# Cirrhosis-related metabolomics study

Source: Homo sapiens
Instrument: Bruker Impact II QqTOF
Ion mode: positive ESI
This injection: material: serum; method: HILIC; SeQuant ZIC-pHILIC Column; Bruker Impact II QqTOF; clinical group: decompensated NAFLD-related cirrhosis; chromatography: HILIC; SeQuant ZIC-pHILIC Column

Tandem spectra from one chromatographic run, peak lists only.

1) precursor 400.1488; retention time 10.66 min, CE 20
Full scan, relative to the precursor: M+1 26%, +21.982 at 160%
Peak m/z,rel_int
238.0910,1.00

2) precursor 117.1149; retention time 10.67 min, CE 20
Peak m/z,rel_int
70.0656,1.00

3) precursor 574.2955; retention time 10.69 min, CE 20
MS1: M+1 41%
Peak m/z,rel_int
574.2951,1.00
288.0741,0.19
270.0651,0.09
126.0225,0.09

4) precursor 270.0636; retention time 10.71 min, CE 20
Peak m/z,rel_int
212.0944,1.00
106.0503,0.82

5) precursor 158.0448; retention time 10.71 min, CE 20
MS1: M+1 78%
Peak m/z,rel_int
113.0717,0.33
70.0656,1.00

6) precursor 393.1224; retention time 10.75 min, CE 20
Peak m/z,rel_int
288.0743,1.00
126.0213,0.61

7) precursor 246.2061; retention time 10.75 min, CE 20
Peak m/z,rel_int
246.2056,1.00
88.0757,0.37

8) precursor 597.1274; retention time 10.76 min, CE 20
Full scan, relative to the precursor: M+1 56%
Peak m/z,rel_int
310.0574,1.00

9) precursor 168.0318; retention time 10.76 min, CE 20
Peak m/z,rel_int
124.0871,1.00
109.0766,0.17
96.0681,0.31

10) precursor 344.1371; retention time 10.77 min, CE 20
Peak m/z,rel_int
326.1189,1.00

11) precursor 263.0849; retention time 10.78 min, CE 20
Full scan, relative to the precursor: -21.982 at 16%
Peak m/z,rel_int
203.0528,1.00

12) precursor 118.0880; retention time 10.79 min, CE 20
Peak m/z,rel_int
118.0866,1.00

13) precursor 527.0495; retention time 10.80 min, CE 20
Peak m/z,rel_int
527.0485,0.41
351.0154,1.00

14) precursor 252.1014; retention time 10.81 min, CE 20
Peak m/z,rel_int
234.0977,1.00
216.0876,0.45

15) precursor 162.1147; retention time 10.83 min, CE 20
Peak m/z,rel_int
162.1129,1.00
103.0398,0.60

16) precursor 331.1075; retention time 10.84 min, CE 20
Peak m/z,rel_int
331.1116,1.00

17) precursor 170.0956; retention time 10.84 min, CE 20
Peak m/z,rel_int
124.0870,1.00

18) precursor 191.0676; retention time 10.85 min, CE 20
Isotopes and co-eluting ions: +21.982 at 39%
Peak m/z,rel_int
70.0292,1.00

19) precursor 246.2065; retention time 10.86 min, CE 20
Peak m/z,rel_int
246.2061,1.00

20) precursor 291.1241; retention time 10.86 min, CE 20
Peak m/z,rel_int
276.1436,1.00

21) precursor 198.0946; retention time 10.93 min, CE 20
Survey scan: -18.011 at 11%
Peak m/z,rel_int
109.0284,0.83
85.0280,0.90
81.0332,1.00

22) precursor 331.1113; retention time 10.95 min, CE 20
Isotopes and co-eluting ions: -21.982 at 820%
Peak m/z,rel_int
331.1118,1.00

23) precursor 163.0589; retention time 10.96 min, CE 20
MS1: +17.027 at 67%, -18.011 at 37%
Peak m/z,rel_int
162.1126,1.00

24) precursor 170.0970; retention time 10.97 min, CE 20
Peak m/z,rel_int
170.0936,0.22
124.0867,1.00
109.0766,0.18
96.0680,0.20
83.0605,0.22

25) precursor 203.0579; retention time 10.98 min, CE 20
Peak m/z,rel_int
137.0288,0.99
119.0188,1.00
101.0090,0.80
85.0288,0.89

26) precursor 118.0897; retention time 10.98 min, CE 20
Peak m/z,rel_int
118.0874,1.00

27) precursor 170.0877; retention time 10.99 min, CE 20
Peak m/z,rel_int
124.0875,1.00
109.0768,0.29
96.0680,0.26

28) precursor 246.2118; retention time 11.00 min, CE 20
Peak m/z,rel_int
228.1974,1.00

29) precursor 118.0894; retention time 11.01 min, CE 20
Peak m/z,rel_int
118.0860,1.00

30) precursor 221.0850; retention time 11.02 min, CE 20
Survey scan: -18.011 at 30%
Peak m/z,rel_int
106.0508,1.00
98.9753,0.71

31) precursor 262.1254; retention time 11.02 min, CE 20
Peak m/z,rel_int
137.0307,0.54
119.0211,0.79
101.0083,0.65
98.9751,1.00

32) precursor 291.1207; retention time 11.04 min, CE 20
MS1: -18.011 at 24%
Peak m/z,rel_int
276.1442,1.00

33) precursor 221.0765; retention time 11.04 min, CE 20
Peak m/z,rel_int
98.9757,1.00

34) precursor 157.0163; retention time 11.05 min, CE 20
Peak m/z,rel_int
116.9870,0.35
98.9760,1.00

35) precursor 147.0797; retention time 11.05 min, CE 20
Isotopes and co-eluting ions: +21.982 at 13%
Peak m/z,rel_int
130.0510,0.36
84.0447,1.00

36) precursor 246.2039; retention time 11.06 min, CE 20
Peak m/z,rel_int
246.2057,1.00

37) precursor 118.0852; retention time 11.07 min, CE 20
Peak m/z,rel_int
118.0859,1.00

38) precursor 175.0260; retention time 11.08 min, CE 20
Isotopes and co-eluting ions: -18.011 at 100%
Peak m/z,rel_int
118.0869,1.00
70.0652,0.37

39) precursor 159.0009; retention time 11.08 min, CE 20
Peak m/z,rel_int
134.9971,0.28
98.9754,1.00

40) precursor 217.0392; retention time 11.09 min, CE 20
Peak m/z,rel_int
116.9867,0.38
98.9752,1.00

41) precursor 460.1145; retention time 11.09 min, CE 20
Peak m/z,rel_int
442.0936,1.00
298.0521,0.68

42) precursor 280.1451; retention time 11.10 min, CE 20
Peak m/z,rel_int
262.1277,1.00
244.1180,0.37
216.1236,0.37
98.9764,0.73
84.0802,0.27
72.0809,0.36

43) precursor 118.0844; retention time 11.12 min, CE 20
Peak m/z,rel_int
118.0861,1.00
72.0811,0.45

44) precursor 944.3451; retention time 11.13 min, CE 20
Peak m/z,rel_int
944.3544,1.00

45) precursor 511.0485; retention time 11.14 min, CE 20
Peak m/z,rel_int
335.0203,1.00

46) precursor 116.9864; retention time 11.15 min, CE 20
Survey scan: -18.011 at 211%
Peak m/z,rel_int
70.0653,1.00

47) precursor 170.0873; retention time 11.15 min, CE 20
Peak m/z,rel_int
124.0875,1.00
109.0760,0.25
83.0601,0.26

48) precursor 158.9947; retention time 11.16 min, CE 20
Peak m/z,rel_int
116.9864,0.40
98.9754,1.00

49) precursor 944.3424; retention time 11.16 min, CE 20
Peak m/z,rel_int
944.3621,1.00

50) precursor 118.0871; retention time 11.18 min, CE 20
Peak m/z,rel_int
118.0872,1.00

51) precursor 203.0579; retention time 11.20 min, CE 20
Peak m/z,rel_int
119.0189,1.00
101.0099,0.63

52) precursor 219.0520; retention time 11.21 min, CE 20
Peak m/z,rel_int
116.9864,0.36
98.9754,1.00

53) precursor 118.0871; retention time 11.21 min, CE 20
Peak m/z,rel_int
118.0866,1.00

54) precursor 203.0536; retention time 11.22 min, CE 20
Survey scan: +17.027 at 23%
Peak m/z,rel_int
119.0189,1.00

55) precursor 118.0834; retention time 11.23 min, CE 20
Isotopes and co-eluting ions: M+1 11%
Peak m/z,rel_int
118.0862,1.00

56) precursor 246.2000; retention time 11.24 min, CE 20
Peak m/z,rel_int
88.0771,1.00

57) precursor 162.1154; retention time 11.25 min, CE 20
Peak m/z,rel_int
162.1125,1.00

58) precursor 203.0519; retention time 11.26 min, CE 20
Peak m/z,rel_int
137.0299,0.83
101.0081,1.00

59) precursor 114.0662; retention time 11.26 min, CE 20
Peak m/z,rel_int
70.0658,1.00

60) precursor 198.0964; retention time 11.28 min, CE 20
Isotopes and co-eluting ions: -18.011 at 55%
Peak m/z,rel_int
116.9858,0.39
98.9749,1.00

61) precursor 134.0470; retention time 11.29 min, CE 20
Peak m/z,rel_int
74.0236,1.00

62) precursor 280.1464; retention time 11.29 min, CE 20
Peak m/z,rel_int
262.1280,1.00
98.9758,0.54

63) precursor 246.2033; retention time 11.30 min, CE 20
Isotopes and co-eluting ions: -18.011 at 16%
Peak m/z,rel_int
246.2058,1.00
88.0762,0.20

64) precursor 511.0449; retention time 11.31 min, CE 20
Peak m/z,rel_int
511.0508,0.43
335.0219,1.00

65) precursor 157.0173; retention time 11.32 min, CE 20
Peak m/z,rel_int
110.0719,0.41
98.9750,1.00

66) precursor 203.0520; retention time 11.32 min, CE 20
Peak m/z,rel_int
119.0202,0.76
85.0285,1.00

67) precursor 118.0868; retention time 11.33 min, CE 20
Peak m/z,rel_int
118.0870,1.00

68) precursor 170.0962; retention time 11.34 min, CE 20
Peak m/z,rel_int
170.0928,0.19
124.0871,1.00
83.0603,0.32

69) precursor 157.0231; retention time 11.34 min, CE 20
Peak m/z,rel_int
110.0718,0.59
98.9753,1.00

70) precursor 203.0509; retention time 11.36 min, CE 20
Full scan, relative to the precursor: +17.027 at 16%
Peak m/z,rel_int
119.0204,0.61
101.0093,1.00
85.0286,0.94

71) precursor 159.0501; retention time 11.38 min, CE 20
Peak m/z,rel_int
116.9857,0.48
98.9751,1.00

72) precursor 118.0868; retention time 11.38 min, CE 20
Peak m/z,rel_int
118.0872,1.00

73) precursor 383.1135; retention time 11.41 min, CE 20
Peak m/z,rel_int
203.0527,1.00

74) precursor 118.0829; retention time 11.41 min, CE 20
Peak m/z,rel_int
118.0865,1.00

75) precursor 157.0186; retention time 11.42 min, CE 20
Peak m/z,rel_int
110.0715,1.00
98.9755,0.86

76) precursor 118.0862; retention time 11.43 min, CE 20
Peak m/z,rel_int
118.0871,1.00

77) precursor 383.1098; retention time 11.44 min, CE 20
Peak m/z,rel_int
203.0525,1.00

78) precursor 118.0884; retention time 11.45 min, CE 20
Peak m/z,rel_int
118.0862,1.00

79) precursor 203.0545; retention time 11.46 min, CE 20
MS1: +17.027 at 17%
Peak m/z,rel_int
119.0200,1.00

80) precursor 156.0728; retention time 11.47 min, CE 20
Peak m/z,rel_int
116.9850,0.32
110.0712,1.00
98.9756,0.47
83.0609,0.32

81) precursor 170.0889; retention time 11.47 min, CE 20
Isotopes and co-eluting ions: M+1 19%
Peak m/z,rel_int
124.0874,1.00
109.0760,0.17
96.0689,0.24
83.0604,0.25

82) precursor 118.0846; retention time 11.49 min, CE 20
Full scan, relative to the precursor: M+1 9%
Peak m/z,rel_int
118.0863,1.00

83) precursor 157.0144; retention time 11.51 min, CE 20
Peak m/z,rel_int
110.0717,1.00
98.9752,0.29
83.0606,0.23

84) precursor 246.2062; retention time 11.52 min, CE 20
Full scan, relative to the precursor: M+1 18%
Peak m/z,rel_int
246.2065,1.00
88.0756,0.22

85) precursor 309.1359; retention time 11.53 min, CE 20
Peak m/z,rel_int
291.1183,0.60
273.1076,1.00
225.0867,0.36
208.0589,0.31
130.0510,0.67
97.0286,0.53

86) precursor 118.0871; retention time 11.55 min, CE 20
Peak m/z,rel_int
118.0862,1.00

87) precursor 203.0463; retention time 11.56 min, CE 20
Peak m/z,rel_int
119.0197,0.95
101.0090,1.00

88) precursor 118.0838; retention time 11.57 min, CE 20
Peak m/z,rel_int
118.0863,1.00

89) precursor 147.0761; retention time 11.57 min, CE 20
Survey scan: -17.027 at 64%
Peak m/z,rel_int
84.0442,1.00

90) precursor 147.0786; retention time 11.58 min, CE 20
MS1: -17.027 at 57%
Peak m/z,rel_int
130.0507,0.26
84.0446,1.00

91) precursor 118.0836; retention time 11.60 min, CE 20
Peak m/z,rel_int
118.0858,1.00
